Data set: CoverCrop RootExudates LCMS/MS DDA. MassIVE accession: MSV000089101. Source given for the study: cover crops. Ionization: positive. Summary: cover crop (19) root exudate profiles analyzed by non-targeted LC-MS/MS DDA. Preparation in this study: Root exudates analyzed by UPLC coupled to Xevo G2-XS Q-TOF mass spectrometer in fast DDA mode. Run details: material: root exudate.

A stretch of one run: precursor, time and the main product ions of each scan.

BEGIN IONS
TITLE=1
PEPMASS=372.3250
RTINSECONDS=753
111.0318 61
121.0990 25
139.0600 23
159.1208 27
160.1122 27
175.0700 46
175.0803 24
234.1522 27
260.1459 44
372.3279 100
END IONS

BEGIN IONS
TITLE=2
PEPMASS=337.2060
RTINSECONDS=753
95.0948 28
107.0923 16
166.0801 16
227.1474 20
235.1379 26
249.1213 25
256.2630 100
262.0983 19
280.1906 19
296.2476 21
END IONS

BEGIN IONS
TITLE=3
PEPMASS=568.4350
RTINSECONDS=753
100.1145 14
138.0935 94
156.1046 18
238.1839 100
239.1966 15
256.1848 19
279.1949 32
312.2162 28
313.2275 12
550.4479 14
END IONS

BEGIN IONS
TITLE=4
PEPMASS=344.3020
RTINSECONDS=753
121.0658 26
121.0889 29
155.0637 31
203.1737 28
204.1602 28
204.1721 38
219.1844 100
239.1434 25
328.1252 55
344.3001 67
END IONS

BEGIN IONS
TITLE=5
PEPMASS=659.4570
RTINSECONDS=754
183.1206 75
252.1627 61
289.0723 66
292.1976 59
341.1002 68
346.0460 75
459.2939 77
490.9791 80
545.3713 80
619.4370 100
END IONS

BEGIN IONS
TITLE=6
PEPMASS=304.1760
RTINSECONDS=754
107.0909 91
234.1275 71
247.1403 75
260.1376 100
260.1480 79
261.1520 79
274.1724 66
276.1898 68
289.1147 49
289.1800 52
END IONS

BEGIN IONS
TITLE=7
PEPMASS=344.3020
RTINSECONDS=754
60.9744 88
95.0895 67
120.0689 67
143.0958 70
177.0408 84
202.1643 60
203.1708 56
217.1219 77
261.1649 100
286.1613 93
END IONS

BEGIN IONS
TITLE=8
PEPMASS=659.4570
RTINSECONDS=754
186.1262 52
187.1090 35
390.9712 67
467.3506 35
489.3674 100
491.3435 81
572.0206 38
574.3640 38
600.9518 39
630.2771 41
END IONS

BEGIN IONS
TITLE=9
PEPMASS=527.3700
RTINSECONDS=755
133.0955 61
213.1596 65
279.1605 65
286.9095 100
333.1675 55
353.2044 55
433.7355 59
451.3817 73
509.3931 76
510.4926 80
END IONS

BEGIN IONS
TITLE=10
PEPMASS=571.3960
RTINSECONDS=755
91.0590 100
178.1150 31
287.1503 39
288.1431 35
295.1588 31
353.2165 62
363.1604 46
374.3226 79
443.2016 42
536.4086 31
END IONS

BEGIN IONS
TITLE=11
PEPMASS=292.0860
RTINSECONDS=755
91.0543 46
97.0731 42
161.1017 28
171.1238 63
201.0519 29
249.0711 35
249.1585 30
262.1606 37
274.2609 30
277.0884 100
END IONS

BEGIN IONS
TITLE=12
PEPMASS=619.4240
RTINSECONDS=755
135.0854 40
175.1368 58
204.0152 45
279.0598 100
321.2124 91
345.1779 54
389.3049 45
412.2580 42
553.3699 42
609.0987 42
END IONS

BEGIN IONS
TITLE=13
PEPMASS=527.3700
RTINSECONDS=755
132.0842 75
133.0918 68
164.9326 58
225.1058 47
269.1497 100
283.1801 42
394.2280 92
492.4346 75
495.3541 56
510.4869 71
END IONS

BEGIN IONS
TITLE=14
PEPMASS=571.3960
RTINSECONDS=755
190.1423 46
205.0475 41
253.0678 36
287.1519 39
301.1687 36
309.1963 39
315.2008 51
317.7073 46
515.2653 100
529.3182 53
END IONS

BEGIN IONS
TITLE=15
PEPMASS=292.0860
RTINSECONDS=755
91.0516 34
105.0737 58
156.1398 40
191.0368 55
202.0540 66
249.1400 43
249.1502 51
277.0956 38
278.0965 45
278.1087 100
END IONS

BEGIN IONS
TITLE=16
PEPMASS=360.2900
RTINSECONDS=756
119.0803 66
135.0304 68
161.0417 82
163.1431 62
175.0592 100
189.0821 78
190.0774 84
194.1516 60
287.1895 76
344.2519 80
END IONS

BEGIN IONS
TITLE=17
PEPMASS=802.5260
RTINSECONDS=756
117.0911 4
117.1004 4
307.1871 4
597.4278 9
650.0693 7
692.2560 5
745.9360 17
780.5216 7
786.9178 8
802.5312 100
END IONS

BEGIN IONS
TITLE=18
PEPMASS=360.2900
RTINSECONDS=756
94.0409 28
147.0317 60
189.0812 100
194.1645 66
206.1564 30
207.0961 30
235.0536 35
287.1876 35
344.2599 58
345.2466 39
END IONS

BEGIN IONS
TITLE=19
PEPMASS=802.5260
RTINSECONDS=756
89.0604 4
545.9501 4
573.1169 3
605.3436 3
612.7300 3
735.4383 3
747.1696 4
795.5634 4
799.5718 4
802.5361 100
END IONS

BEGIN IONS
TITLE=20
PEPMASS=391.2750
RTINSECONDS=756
93.0722 58
95.0867 93
123.1209 74
149.0275 100
168.0535 62
189.1006 48
191.1408 56
315.3082 65
331.1936 84
391.2730 60
END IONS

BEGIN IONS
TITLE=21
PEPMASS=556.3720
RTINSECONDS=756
310.8691 23
397.0138 23
444.4085 44
466.3773 100
467.3621 35
468.3854 29
469.3925 46
515.2683 34
538.4545 34
540.4136 26
END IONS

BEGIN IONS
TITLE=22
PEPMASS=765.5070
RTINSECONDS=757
189.0524 3
261.1518 2
462.3110 2
583.0951 3
615.4958 2
683.6245 2
685.4120 3
722.4614 2
759.2427 2
765.5146 100
END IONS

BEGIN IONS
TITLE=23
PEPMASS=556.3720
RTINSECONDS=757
133.0856 46
150.0700 40
410.2749 40
431.2666 82
440.3625 54
467.3686 40
468.4013 59
485.3857 46
539.5096 44
556.3781 100
END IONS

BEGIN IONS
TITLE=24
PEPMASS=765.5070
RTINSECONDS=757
253.8047 3
405.3081 4
579.2181 3
588.6036 3
598.3759 6
679.4356 4
729.4556 2
729.6724 4
762.3796 3
765.5101 100
END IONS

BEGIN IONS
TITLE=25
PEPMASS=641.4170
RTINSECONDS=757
640.9227 1
641.4335 100
641.5184 1
641.7312 1
END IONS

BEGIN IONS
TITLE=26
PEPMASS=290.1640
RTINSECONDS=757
143.0860 35
149.0299 100
150.0360 33
162.0509 35
178.0707 44
221.1453 54
247.1343 37
261.1461 43
274.1599 33
274.2189 35
END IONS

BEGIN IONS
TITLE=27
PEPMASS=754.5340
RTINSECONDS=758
115.0810 3
173.1151 2
194.1147 2
233.1759 2
403.1200 2
498.8305 2
564.4039 2
619.3906 3
653.4227 2
754.5450 100
END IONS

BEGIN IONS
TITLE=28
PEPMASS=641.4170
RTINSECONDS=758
115.0821 100
629.8348 100
END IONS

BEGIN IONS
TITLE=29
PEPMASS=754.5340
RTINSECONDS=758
81.0339 2
113.0679 2
157.1042 2
177.1188 2
260.0964 3
574.4832 2
679.4844 2
700.7603 4
740.0445 3
754.5440 100
END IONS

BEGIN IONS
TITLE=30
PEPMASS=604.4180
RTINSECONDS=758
102.1057 14
141.1005 15
292.1852 48
303.1191 15
364.1740 32
445.2837 17
561.3759 14
574.0867 13
594.1130 14
604.4141 100
END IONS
